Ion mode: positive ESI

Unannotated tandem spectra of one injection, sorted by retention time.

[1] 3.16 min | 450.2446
450.2422[100%] / 447.7356[10%] / 227.0676[6%] / 361.1297[5%] / 283.1065[5%] / 226.0559[5%] / 321.1780[5%] / 81.0750[5%] / 89.0558[4%] / 244.9508[4%] / 349.1880[4%] / 203.1142[4%] / 414.7036[4%] / 269.3342[4%] / 337.1403[4%] / 439.7379[4%] / 219.0997[4%] / 210.1187[4%] / 243.0911[4%] / 293.0698[4%] / 87.0471[3%] / 121.0249[3%] / 372.1472[3%] / 123.0817[3%] / 238.9111[3%] / 339.1136[3%] / 201.0937[3%] / 262.0992[3%] / 347.1232[3%] / 245.0351[3%] / 356.9718[3%] / 439.7701[3%] / 448.2140[3%] / 174.1043[3%] / 251.1675[3%] / 393.2159[3%]

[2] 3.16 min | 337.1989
337.1971[100%] / 335.1836[48%] / 267.0310[9%] / 171.0661[8%] / 212.1120[8%] / 224.0598[8%] / 267.0970[8%] / 292.8991[7%] / 319.2014[7%] / 206.1121[7%] / 168.0691[6%] / 260.9616[6%] / 121.0260[6%] / 228.0738[6%] / 205.0777[6%] / 223.0631[6%] / 291.1914[6%] / 128.9956[5%] / 158.9989[5%] / 161.0225[5%] / 280.0058[5%] / 147.0816[5%] / 258.9433[5%] / 327.1372[5%] / 149.0607[5%] / 191.0794[5%] / 251.1242[5%] / 263.0759[5%] / 170.0376[5%] / 181.0514[5%] / 275.1183[5%] / 155.9767[4%]

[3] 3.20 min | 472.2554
472.2555[100%] / 469.7497[19%] / 469.2479[16%] / 257.0829[7%] / 153.0470[7%] / 233.0142[7%] / 461.2703[7%] / 337.1058[6%] / 145.1062[6%] / 470.2331[6%] / 404.6662[6%] / 307.1281[5%] / 469.7036[5%] / 188.1006[5%] / 241.1143[5%] / 342.1317[5%] / 426.0509[5%] / 143.1096[5%] / 189.0427[5%] / 321.1875[5%] / 89.0596[4%] / 312.1393[4%] / 336.0757[4%] / 404.1228[4%] / 447.2553[4%] / 105.0732[4%] / 161.0933[4%] / 178.1168[4%] / 297.7986[4%] / 355.0754[4%] / 359.2425[4%] / 107.0556[4%] / 134.0848[4%] / 163.0925[4%] / 177.0981[4%] / 223.0187[4%]

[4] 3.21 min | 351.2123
351.2163[100%] / 341.0999[18%] / 349.1952[13%] / 209.0693[12%] / 235.0912[9%] / 349.1716[9%] / 223.1216[7%] / 333.1965[6%] / 303.9778[5%] / 293.1351[5%] / 175.1048[5%] / 207.0296[4%] / 239.0160[4%] / 279.1874[4%] / 167.0470[4%] / 219.0970[4%] / 236.1405[4%] / 331.1812[4%] / 333.1652[4%] / 122.0735[4%] / 199.0959[4%] / 321.1013[4%] / 334.1822[4%] / 173.0493[4%] / 251.1735[4%] / 163.1138[3%] / 193.0735[3%] / 239.0639[3%] / 289.0931[3%] / 307.1463[3%] / 297.1855[3%] / 325.1516[3%] / 285.9544[3%] / 143.0843[3%] / 95.0411[3%] / 303.1099[3%]

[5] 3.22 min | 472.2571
472.2522[100%] / 469.2865[13%] / 380.1099[10%] / 275.0772[9%] / 276.1500[7%] / 340.8701[7%] / 398.1173[7%] / 417.2257[7%] / 210.1179[7%] / 331.0701[7%] / 87.0446[6%] / 207.0521[6%] / 253.0925[6%] / 428.1065[6%] / 446.0277[6%] / 85.0497[6%] / 269.1909[6%] / 326.9416[6%] / 336.1888[6%] / 384.1342[6%] / 149.0612[5%] / 254.1405[5%] / 326.0732[5%] / 415.6954[5%] / 461.2788[5%] / 469.7496[5%] / 469.8581[5%] / 217.0782[5%] / 233.1051[5%] / 384.8918[5%] / 415.2385[5%] / 89.0610[5%] / 177.0367[5%] / 201.1009[5%] / 303.1274[5%] / 195.1202[4%]

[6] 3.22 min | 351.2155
351.2128[100%] / 235.0955[14%] / 349.2059[13%] / 349.1657[12%] / 89.0618[8%] / 209.0933[8%] / 307.1379[7%] / 207.0561[7%] / 223.0410[7%] / 333.1984[6%] / 99.0401[6%] / 184.0663[6%] / 236.0988[6%] / 293.1367[6%] / 308.1212[6%] / 217.0711[6%] / 123.0800[5%] / 294.1751[5%] / 277.1008[5%] / 349.1176[5%] / 181.0468[5%] / 128.0606[5%] / 331.1541[5%] / 121.0992[4%] / 195.0933[4%] / 205.1322[4%] / 95.0835[4%] / 235.1702[4%] / 331.1962[4%] / 185.1097[4%] / 233.0761[4%] / 237.1117[4%] / 332.0934[4%] / 170.0577[4%] / 148.9702[4%] / 145.0180[3%]

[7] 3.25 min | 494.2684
494.2675[100%] / 133.0863[17%] / 227.0545[9%] / 232.1328[7%] / 163.0713[7%] / 177.1181[7%] / 189.0880[7%] / 365.0162[7%] / 491.2322[7%] / 257.0256[7%] / 338.2536[7%] / 184.0946[6%] / 420.2571[6%] / 437.0835[6%] / 451.2211[6%] / 474.5583[6%] / 276.1578[6%] / 259.1610[6%] / 396.0188[6%] / 267.0863[6%] / 275.1139[6%] / 322.1902[6%] / 459.9600[6%] / 338.0340[5%] / 298.1647[5%] / 459.0742[5%] / 283.1507[5%] / 304.8539[5%] / 311.8616[5%] / 331.1840[5%] / 199.0657[5%] / 343.0676[5%] / 117.0858[5%] / 119.0909[5%] / 212.0749[5%] / 111.0815[4%]

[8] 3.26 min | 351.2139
351.2164[100%] / 235.0952[23%] / 349.1966[21%] / 307.1003[9%] / 293.1335[9%] / 209.0732[8%] / 258.1374[8%] / 273.9068[7%] / 83.0527[6%] / 147.1193[6%] / 173.0140[6%] / 202.0182[6%] / 294.1409[6%] / 109.0667[6%] / 236.1010[6%] / 238.0423[6%] / 237.0976[5%] / 249.1051[5%] / 349.1666[5%] / 288.9910[5%] / 349.1385[5%] / 175.0309[5%] / 275.1185[5%] / 281.0702[5%] / 128.9838[4%] / 286.1775[4%] / 331.9302[4%] / 276.0816[4%] / 296.1194[4%] / 315.1181[4%] / 283.0796[4%] / 311.0419[4%] / 212.1459[4%] / 257.1179[4%] / 332.1652[4%] / 179.0331[3%]

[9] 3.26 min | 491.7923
144.0836[100%] / 391.2099[84%] / 354.2548[75%] / 249.1211[66%] / 365.1742[66%] / 431.1958[61%] / 254.1444[54%] / 412.0173[52%] / 460.9135[52%] / 186.1044[48%] / 233.1382[48%] / 235.1295[48%] / 313.0540[48%] / 165.1302[46%] / 273.1076[46%] / 314.7870[45%] / 379.1805[45%] / 203.0625[43%] / 89.0558[41%] / 257.1229[41%] / 374.1110[41%] / 301.0289[39%] / 367.1059[39%] / 381.0872[39%] / 400.1789[39%] / 402.1436[39%] / 489.1089[39%] / 201.1280[38%] / 444.0670[38%] / 310.9001[36%] / 330.1734[36%] / 346.1483[36%] / 394.2577[36%] / 481.1419[36%] / 258.0466[34%] / 269.0508[34%]

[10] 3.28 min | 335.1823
335.1849[100%] / 333.1646[15%] / 143.8807[8%] / 176.0652[7%] / 195.0897[7%] / 247.0778[7%] / 115.0056[6%] / 193.0061[6%] / 307.1095[6%] / 128.9471[6%] / 221.0764[6%] / 291.0266[6%] / 308.1369[6%] / 150.0233[5%] / 312.1383[5%] / 300.2052[5%] / 316.0205[5%] / 195.1437[4%] / 322.0772[4%] / 243.1059[4%] / 278.1063[4%] / 177.0547[4%] / 224.0553[4%] / 310.9573[4%] / 323.3868[4%]

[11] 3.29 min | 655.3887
655.3879[100%] / 177.0593[12%] / 388.0949[11%] / 532.1652[11%] / 513.3107[10%] / 365.1952[9%] / 595.6530[9%] / 406.2093[9%] / 442.0866[9%] / 641.1573[9%] / 327.9534[9%] / 346.1386[9%] / 97.0267[8%] / 133.0846[8%] / 276.0848[8%] / 460.1618[8%] / 484.1430[8%] / 361.0707[8%] / 490.7428[8%] / 594.5620[8%] / 227.1032[8%] / 553.0916[8%] / 575.0892[8%] / 200.1065[7%] / 345.3753[7%] / 365.0006[7%] / 296.1386[7%] / 309.1112[7%] / 326.2018[7%] / 405.1654[7%] / 474.0234[7%] / 529.6463[7%] / 484.2475[7%] / 524.2903[7%] / 271.1082[6%] / 419.0018[6%]

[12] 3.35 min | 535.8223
163.1118[100%] / 210.1141[100%] / 170.0166[65%] / 254.1455[65%] / 277.9631[65%] / 300.0973[65%] / 325.0982[62%] / 151.0383[60%] / 521.3010[58%] / 204.0349[56%] / 335.0144[56%] / 124.0770[54%] / 185.0694[54%] / 214.0502[52%] / 363.0677[52%] / 184.0753[50%] / 226.9654[50%] / 297.1360[50%] / 333.1671[50%] / 341.2719[50%] / 516.2842[50%] / 527.8134[50%] / 533.2810[50%] / 307.1178[48%] / 534.2299[48%] / 215.0659[46%] / 524.8224[46%] / 355.1650[44%] / 372.1775[44%] / 387.6826[44%] / 527.2990[44%] / 167.0694[42%] / 479.2175[42%] / 488.5845[42%] / 207.0365[40%] / 330.3570[40%]

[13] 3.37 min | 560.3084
560.3099[100%] / 557.8156[10%] / 557.2889[7%] / 233.1148[7%] / 330.0992[7%] / 511.6769[7%] / 166.0919[6%] / 373.1595[6%] / 389.0960[6%] / 396.1449[6%] / 188.1077[6%] / 240.0973[6%] / 245.0220[6%] / 387.1320[6%] / 133.0883[5%] / 195.0947[5%] / 211.0583[5%] / 328.2160[5%] / 155.0703[5%] / 299.1427[5%] / 142.9786[5%] / 281.1820[5%] / 289.0847[5%] / 330.9844[5%] / 335.1817[5%] / 527.8209[5%] / 181.0007[5%] / 247.1905[5%] / 337.1272[5%] / 341.1541[5%] / 411.2022[5%] / 269.0848[5%] / 557.2482[5%] / 233.0660[4%] / 247.0647[4%] / 95.0826[4%]

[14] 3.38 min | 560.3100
560.3099[100%] / 133.0896[13%] / 557.8140[12%] / 329.1231[10%] / 163.0715[9%] / 276.1601[9%] / 409.1112[8%] / 238.0566[8%] / 221.1411[7%] / 329.2191[7%] / 335.1878[7%] / 431.1494[7%] / 134.0844[7%] / 261.0886[7%] / 298.6820[7%] / 196.0788[7%] / 223.0605[7%] / 338.1001[7%] / 238.0234[6%] / 127.0051[6%] / 210.1139[6%] / 214.0222[6%] / 331.1480[6%] / 392.1711[6%] / 262.0139[6%] / 535.7767[6%] / 262.1009[5%] / 265.0676[5%] / 295.0536[5%] / 472.5270[5%] / 143.1050[5%] / 279.0779[5%] / 310.0918[5%] / 373.1412[5%] / 451.1914[5%] / 87.0460[5%]

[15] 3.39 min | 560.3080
560.3040[100%] / 557.3057[31%] / 177.1169[12%] / 133.0845[11%] / 409.1107[10%] / 188.1023[10%] / 324.1156[9%] / 206.9202[9%] / 251.1197[9%] / 321.2163[9%] / 227.1278[9%] / 246.2078[9%] / 557.7964[9%] / 185.0363[8%] / 195.0879[8%] / 239.1264[8%] / 335.0970[8%] / 536.0845[8%] / 143.1061[8%] / 557.8322[8%] / 335.1359[7%] / 457.1721[7%] / 194.0276[7%] / 287.1837[7%] / 462.9456[7%] / 317.0636[6%] / 381.0500[6%] / 466.1871[6%] / 317.1111[6%] / 327.0070[6%] / 358.1087[6%] / 522.3487[6%] / 221.1385[6%] / 247.0872[6%] / 279.1965[6%] / 468.1437[6%]

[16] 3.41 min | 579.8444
305.1612[100%] / 331.0633[100%] / 472.1379[72%] / 254.1405[70%] / 339.1201[70%] / 209.1142[64%] / 289.0217[64%] / 402.0217[64%] / 431.1437[64%] / 465.5377[62%] / 578.2112[62%] / 327.0352[60%] / 79.0559[58%] / 439.4976[58%] / 295.1888[56%] / 232.1286[54%] / 335.1860[54%] / 535.0098[54%] / 247.0168[52%] / 441.1236[52%] / 447.1867[52%] / 563.3632[52%] / 568.8556[52%] / 297.0722[50%] / 571.3323[50%] / 188.1024[48%] / 363.2221[48%] / 391.0061[48%] / 529.2001[48%] / 87.0403[46%] / 173.0068[46%] / 373.0477[46%] / 189.0565[44%] / 461.0985[44%] / 537.2696[44%]

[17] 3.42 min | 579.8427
133.0915[100%] / 579.8388[92%] / 177.1113[87%] / 333.1709[85%] / 343.0605[74%] / 571.3196[74%] / 578.3075[70%] / 342.9785[68%] / 465.0479[68%] / 187.0724[62%] / 417.0480[62%] / 272.8664[57%] / 393.0445[53%] / 529.1183[53%] / 534.0002[53%] / 265.1089[51%] / 320.8468[51%] / 511.2404[51%] / 529.2171[51%] / 137.0524[49%] / 193.1375[47%] / 228.9065[47%] / 232.0646[47%] / 233.0922[47%] / 341.1362[47%] / 461.1466[47%] / 518.8333[47%] / 561.1270[47%] / 223.0882[45%] / 267.1367[45%] / 443.1330[45%] / 490.3820[45%] / 99.0780[43%] / 131.0499[41%] / 207.0432[41%] / 253.0372[41%]

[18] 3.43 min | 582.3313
133.0853[100%] / 177.1157[48%] / 579.8478[36%] / 295.1681[30%] / 579.3010[29%] / 89.0655[27%] / 483.2929[26%] / 558.2168[26%] / 199.1223[25%] / 410.8889[24%] / 313.9902[24%] / 548.4991[24%] / 580.6402[24%] / 354.1031[23%] / 186.0515[22%] / 325.1711[22%] / 338.0515[22%] / 481.1788[22%] / 306.9881[21%] / 331.1400[21%] / 489.0771[21%] / 571.3459[21%] / 580.8303[21%] / 124.0808[21%] / 283.0884[21%] / 521.0259[21%] / 168.1011[20%] / 225.0897[20%] / 497.1792[20%] / 564.2665[20%] / 377.2169[19%] / 390.1830[19%] / 419.1433[19%] / 305.1529[18%] / 333.1307[18%] / 349.0670[18%]

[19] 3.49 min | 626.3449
623.0338[100%] / 626.3504[36%] / 624.0331[36%] / 245.9376[11%] / 622.0162[9%] / 541.0180[9%] / 291.9259[6%] / 393.9704[6%] / 247.9322[6%] / 522.1333[5%] / 248.9102[5%] / 294.0730[5%] / 287.9442[5%] / 623.2973[5%] / 540.0029[4%] / 305.0078[4%] / 623.3360[4%] / 559.0184[4%] / 80.0331[4%] / 367.1979[4%] / 418.1544[4%] / 209.9411[4%] / 276.1566[4%] / 356.9815[4%] / 133.0893[4%] / 184.0731[4%] / 478.9882[4%] / 241.9453[3%] / 280.9864[3%] / 331.9521[3%] / 413.9724[3%] / 612.3602[3%] / 300.9729[3%] / 558.0405[3%] / 117.0913[3%] / 517.9391[3%]

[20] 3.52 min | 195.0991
195.1005[100%] / 106.0272[13%] / 137.1046[12%] / 158.0643[11%] / 172.0588[11%] / 153.9981[10%] / 158.0357[10%] / 117.9947[9%] / 161.0122[9%] / 162.0821[9%] / 163.0770[8%] / 134.9994[8%] / 189.0488[8%] / 123.1200[8%] / 184.0368[7%] / 133.0851[7%] / 142.0249[6%] / 149.0980[6%] / 179.1166[6%] / 111.0814[6%] / 148.0737[6%] / 129.0233[6%]

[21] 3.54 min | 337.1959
337.1961[100%] / 335.1861[23%] / 335.2280[7%] / 317.1689[6%] / 286.0964[5%] / 171.0617[5%] / 182.0934[5%] / 205.1222[4%] / 308.0911[4%] / 316.0798[4%] / 111.0761[4%] / 251.1279[4%] / 195.0938[4%] / 281.1097[4%] / 283.1019[4%] / 163.1105[3%] / 208.1080[3%] / 260.0450[3%] / 277.1822[3%] / 291.1200[3%] / 123.0798[3%] / 237.1060[3%] / 283.1634[3%] / 310.0099[3%] / 182.9280[3%] / 300.1883[3%] / 184.0734[3%] / 275.0533[3%]

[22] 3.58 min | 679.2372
679.2383[100%] / 676.2403[10%] / 348.1101[10%] / 291.0194[9%] / 358.1251[9%] / 401.0056[9%] / 268.1497[8%] / 363.9494[8%] / 311.0828[8%] / 370.0560[8%] / 133.0900[7%] / 296.9911[7%] / 399.0717[7%] / 493.0742[7%] / 507.1966[7%] / 481.2265[7%] / 501.6524[7%] / 184.0740[7%] / 494.1125[7%] / 183.0558[7%] / 368.0636[7%] / 549.8669[7%] / 335.1813[6%] / 677.3696[6%] / 283.0880[6%] / 228.1668[6%] / 259.0947[6%] / 325.2101[6%] / 405.1869[6%] / 677.2823[6%] / 205.0869[5%] / 357.1015[5%] / 490.0784[5%] / 676.8852[5%] / 135.0808[5%] / 313.1979[5%]

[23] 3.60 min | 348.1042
301.8888[100%] / 204.9405[98%] / 346.1925[98%] / 348.1068[98%] / 265.0804[91%] / 209.0980[86%] / 278.0239[84%] / 220.9589[77%] / 174.0952[72%] / 289.0735[63%] / 125.0934[58%] / 211.1325[58%] / 229.0717[58%] / 247.1311[58%] / 263.0061[56%] / 192.0501[53%] / 238.0589[51%] / 287.1664[51%] / 162.0665[47%] / 191.0647[47%] / 182.9972[44%] / 346.1591[44%] / 203.1444[42%] / 228.1299[42%] / 247.0623[42%] / 289.1483[42%] / 111.1156[40%] / 239.9699[40%] / 255.1893[40%] / 259.1321[40%] / 218.0820[37%] / 289.0231[37%] / 323.1429[37%] / 335.0938[37%]

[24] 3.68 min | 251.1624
251.1639[100%] / 208.0243[9%] / 219.0496[8%] / 206.0360[8%] / 205.1573[7%] / 133.0986[7%] / 175.0627[7%] / 134.9970[7%] / 245.0947[7%] / 149.0123[6%] / 189.1649[6%] / 227.0630[6%] / 137.0961[6%] / 186.0850[6%] / 227.0086[6%] / 125.0804[6%] / 186.9902[6%] / 131.0032[5%] / 227.9652[5%] / 179.0262[5%] / 190.1196[5%] / 249.0230[5%] / 249.1462[5%] / 165.0108[5%] / 205.0725[4%]

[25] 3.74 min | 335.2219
335.2185[100%] / 333.2020[38%] / 277.1763[21%] / 269.0656[12%] / 315.1871[11%] / 269.1496[11%] / 276.1001[11%] / 153.0527[10%] / 195.1184[10%] / 255.1281[10%] / 227.0859[10%] / 121.1017[9%] / 135.0049[9%] / 333.1657[9%] / 183.0973[9%] / 275.1640[9%] / 133.1062[8%] / 185.1405[8%] / 314.9279[8%] / 305.0997[8%] / 81.0696[7%] / 199.0303[7%] / 235.0971[7%] / 253.1635[7%] / 155.1099[7%] / 192.0565[7%] / 172.9529[7%] / 206.9699[7%] / 277.0919[7%] / 143.1003[6%] / 161.0643[6%] / 229.1865[6%] / 291.1115[6%] / 183.0280[6%] / 260.1171[6%] / 277.1362[6%]

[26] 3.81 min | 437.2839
437.2846[100%] / 435.2663[55%] / 435.2308[19%] / 153.0956[10%] / 390.2487[9%] / 131.0789[9%] / 225.1212[8%] / 89.0618[8%] / 173.1022[7%] / 409.2338[7%] / 435.0949[7%] / 265.1379[7%] / 413.9996[7%] / 253.0800[6%] / 271.1074[6%] / 298.9536[6%] / 320.1874[6%] / 401.2277[6%] / 155.0314[6%] / 212.0499[6%] / 239.1378[6%] / 366.0397[6%] / 405.4883[6%] / 430.7592[6%] / 207.0669[6%] / 271.9799[5%] / 434.7989[5%] / 345.1382[5%] / 204.0794[5%] / 215.0224[5%] / 221.1160[5%] / 293.1140[5%] / 417.2534[5%] / 419.2899[5%] / 319.0423[4%] / 319.1478[4%]

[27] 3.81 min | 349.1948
349.1981[100%] / 233.1172[16%] / 306.9843[14%] / 258.1923[11%] / 133.0655[11%] / 346.0253[10%] / 246.1029[9%] / 315.1500[9%] / 136.0722[9%] / 183.1355[9%] / 328.2050[9%] / 175.0804[9%] / 179.1094[9%] / 227.1080[9%] / 318.6585[9%] / 347.0697[9%] / 235.0977[8%] / 253.1416[8%] / 113.0913[8%] / 159.1142[7%] / 200.0231[7%] / 213.2624[7%] / 243.0933[7%] / 346.9637[7%] / 161.0946[6%] / 170.0616[6%] / 247.1277[6%] / 251.1164[6%] / 321.0930[6%] / 275.1270[6%] / 117.0142[6%] / 156.9246[6%] / 175.0044[6%] / 291.0697[6%] / 173.0231[5%] / 209.8684[5%]

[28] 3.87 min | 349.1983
349.2032[100%] / 247.9358[13%] / 187.1358[12%] / 347.1825[12%] / 261.1597[11%] / 187.0726[11%] / 178.0158[10%] / 307.0839[10%] / 212.8896[9%] / 347.2153[9%] / 156.9445[8%] / 194.9934[8%] / 199.0446[8%] / 125.0602[8%] / 197.0689[8%] / 309.0535[8%] / 291.2029[8%] / 293.1520[8%] / 331.1790[8%] / 112.9867[7%] / 202.1648[7%] / 120.0876[7%] / 183.0993[7%] / 207.0957[7%] / 125.1063[7%] / 198.0883[7%] / 177.1112[6%] / 143.0865[6%] / 240.9254[6%] / 283.0771[6%] / 335.0417[6%]

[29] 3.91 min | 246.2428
246.2444[100%] / 186.1035[6%] / 226.1918[5%] / 168.1424[4%] / 227.0496[4%] / 124.9985[4%] / 143.0028[4%] / 230.1459[4%] / 161.0912[4%] / 185.0864[4%] / 200.0864[3%] / 226.1267[3%] / 234.1155[3%] / 217.1605[3%] / 233.0958[3%] / 190.1220[3%] / 217.0752[3%] / 183.9765[2%] / 203.0701[2%]

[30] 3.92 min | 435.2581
393.0768[100%] / 319.1519[83%] / 281.0435[81%] / 175.0885[72%] / 273.0452[70%] / 377.2207[70%] / 419.2421[70%] / 353.1227[68%] / 316.9987[64%] / 433.2387[62%] / 326.0452[60%] / 161.0280[57%] / 271.0793[57%] / 303.1890[55%] / 306.2207[55%] / 413.0105[55%] / 289.0444[51%] / 331.1530[51%] / 335.1533[49%] / 209.1408[47%] / 272.0945[47%] / 98.9727[45%] / 217.1081[45%] / 266.0288[45%] / 229.0640[43%] / 293.1324[43%] / 422.0363[43%] / 233.1191[40%] / 339.2888[40%] / 378.2319[40%] / 427.9882[40%] / 286.8100[38%] / 286.8811[38%] / 361.1936[38%] / 413.1389[38%] / 207.0563[36%]

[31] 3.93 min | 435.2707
435.2672[100%] / 319.1535[23%] / 433.2610[18%] / 417.1856[15%] / 417.2305[14%] / 275.1137[12%] / 253.0667[11%] / 319.1083[10%] / 320.0983[10%] / 363.0546[10%] / 163.0735[9%] / 361.1647[9%] / 221.0719[9%] / 242.0820[9%] / 274.0663[9%] / 345.1023[9%] / 265.0246[8%] / 215.0578[8%] / 163.9086[8%] / 379.0532[8%] / 309.1793[7%] / 355.1397[7%] / 293.1364[7%] / 208.9727[7%] / 421.3474[7%] / 433.1908[7%] / 167.1003[6%] / 307.1195[6%] / 308.9890[6%] / 315.0494[6%] / 375.1753[6%] / 377.2031[6%] / 417.0605[6%] / 204.9516[6%] / 343.1837[6%] / 401.1140[6%]

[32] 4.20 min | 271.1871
271.1850[100%] / 232.1182[11%] / 197.9828[10%] / 215.0591[10%] / 195.1739[10%] / 262.1463[8%] / 243.0919[8%] / 163.0193[8%] / 235.0400[8%] / 173.0102[7%] / 211.0587[7%] / 117.0634[7%] / 183.0796[7%] / 123.0821[6%] / 188.0923[6%] / 168.9641[6%] / 214.0046[6%] / 131.0830[6%] / 227.0280[6%] / 237.0279[5%] / 253.1771[5%]

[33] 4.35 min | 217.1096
217.1058[100%] / 193.0049[15%] / 183.0193[11%] / 201.1012[9%] / 170.0387[8%] / 178.0590[7%] / 211.0996[7%] / 167.0208[6%] / 210.1236[6%] / 212.8726[6%] / 128.1151[5%]

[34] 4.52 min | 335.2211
335.2165[100%] / 317.2010[15%] / 333.1604[14%] / 333.2092[14%] / 258.2245[10%] / 245.0760[9%] / 211.0982[9%] / 99.0802[7%] / 324.6873[7%] / 135.0806[7%] / 189.0048[7%] / 119.0849[7%] / 253.3136[7%] / 229.0775[7%] / 234.9545[7%] / 300.1003[7%] / 182.9715[6%] / 191.0612[6%] / 220.1206[6%] / 84.9592[6%] / 316.2140[6%] / 311.0049[6%] / 93.0681[6%] / 207.2093[6%] / 227.1797[6%] / 249.1750[6%] / 251.8711[6%] / 125.0945[5%] / 133.0091[5%] / 227.0295[5%] / 255.9574[5%] / 292.1688[5%] / 267.0568[5%] / 289.1338[5%]

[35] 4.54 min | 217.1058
217.1041[100%] / 165.0123[15%] / 164.0705[10%] / 211.0200[10%] / 81.0713[10%] / 133.0681[10%] / 180.1153[10%] / 174.0428[9%] / 135.9676[9%] / 134.0400[9%] / 163.0033[8%] / 174.9841[7%] / 195.1383[7%] / 85.0661[7%] / 198.0239[7%] / 183.0177[6%] / 205.0857[6%] / 100.9903[6%] / 201.0663[5%]

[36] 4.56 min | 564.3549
562.3523[100%] / 421.2543[97%] / 561.3275[97%] / 520.1895[58%] / 254.0631[54%] / 329.8755[54%] / 115.0734[49%] / 312.9757[49%] / 262.0939[48%] / 358.1686[48%] / 89.0618[45%] / 376.1315[45%] / 405.1414[45%] / 266.1617[43%] / 465.2731[43%] / 339.6803[42%] / 562.3063[42%] / 333.1170[40%] / 345.0952[40%] / 251.1099[39%] / 254.9903[39%] / 266.9651[39%] / 310.0927[39%] / 447.2634[39%] / 175.1195[37%] / 297.1645[37%] / 330.1158[37%] / 530.3136[37%] / 199.1239[36%] / 268.1277[36%] / 463.2708[36%] / 217.0803[34%] / 229.0904[34%] / 147.0816[33%] / 293.0000[33%] / 495.0214[33%]

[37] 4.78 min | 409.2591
409.2541[100%] / 171.1341[14%] / 125.1005[10%] / 407.3297[10%] / 181.0570[9%] / 407.2112[9%] / 209.1835[8%] / 274.1000[8%] / 341.1225[7%] / 330.1068[7%] / 290.1967[6%] / 153.0930[6%] / 198.9664[6%] / 305.1391[6%] / 220.9832[6%] / 295.1692[6%] / 365.1591[6%] / 385.1609[6%] / 98.9877[5%] / 166.0920[5%] / 259.0894[5%] / 287.1450[5%] / 219.0420[5%] / 227.1415[5%] / 135.0819[5%] / 167.1105[5%] / 239.1414[5%] / 300.0749[5%] / 349.2080[5%] / 369.8968[5%] / 219.8827[5%] / 309.2369[5%] / 375.2495[5%] / 389.2692[5%] / 160.9520[5%] / 189.0800[5%]

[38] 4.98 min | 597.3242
597.3274[100%] / 595.3414[32%] / 305.2135[12%] / 409.2149[11%] / 313.1505[10%] / 273.1550[9%] / 419.2067[9%] / 245.0511[9%] / 275.1291[8%] / 518.0825[8%] / 595.2597[8%] / 239.0908[8%] / 440.3699[8%] / 210.0520[7%] / 431.2005[7%] / 478.2811[7%] / 501.0194[7%] / 205.0125[7%] / 255.1487[7%] / 515.9827[7%] / 499.2926[7%] / 165.0882[7%] / 177.0936[7%] / 365.1253[7%] / 397.2173[7%] / 513.1686[7%] / 83.0888[6%] / 319.1378[6%] / 377.1778[6%] / 453.1229[6%] / 144.0715[6%] / 559.2397[6%] / 389.2208[6%] / 437.2640[6%] / 595.3868[6%] / 201.0682[6%]

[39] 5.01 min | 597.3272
597.3276[100%] / 595.3389[39%] / 89.0566[18%] / 177.1062[17%] / 437.1839[16%] / 438.1924[16%] / 593.6984[14%] / 191.1438[14%] / 332.8503[13%] / 518.5814[13%] / 594.3311[12%] / 260.1925[11%] / 552.1438[11%] / 283.1398[11%] / 442.0693[11%] / 166.0859[10%] / 227.1236[10%] / 390.6894[10%] / 233.9132[10%] / 413.0727[10%] / 230.1010[10%] / 478.7594[10%] / 576.4931[10%] / 595.2527[10%] / 268.9964[9%] / 218.1204[9%] / 234.0795[9%] / 311.1215[9%] / 461.1888[9%] / 557.2565[9%] / 321.9741[9%] / 337.1090[9%] / 551.9725[9%] / 578.3472[9%] / 207.0177[8%] / 330.8488[8%]

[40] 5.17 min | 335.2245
235.0694[100%] / 267.1328[97%] / 177.0094[94%] / 98.9725[84%] / 268.1371[78%] / 143.1055[75%] / 270.0280[75%] / 231.0437[69%] / 265.1271[69%] / 185.1344[66%] / 222.1174[66%] / 227.0131[59%] / 233.8168[59%] / 283.1003[56%] / 262.9843[53%]
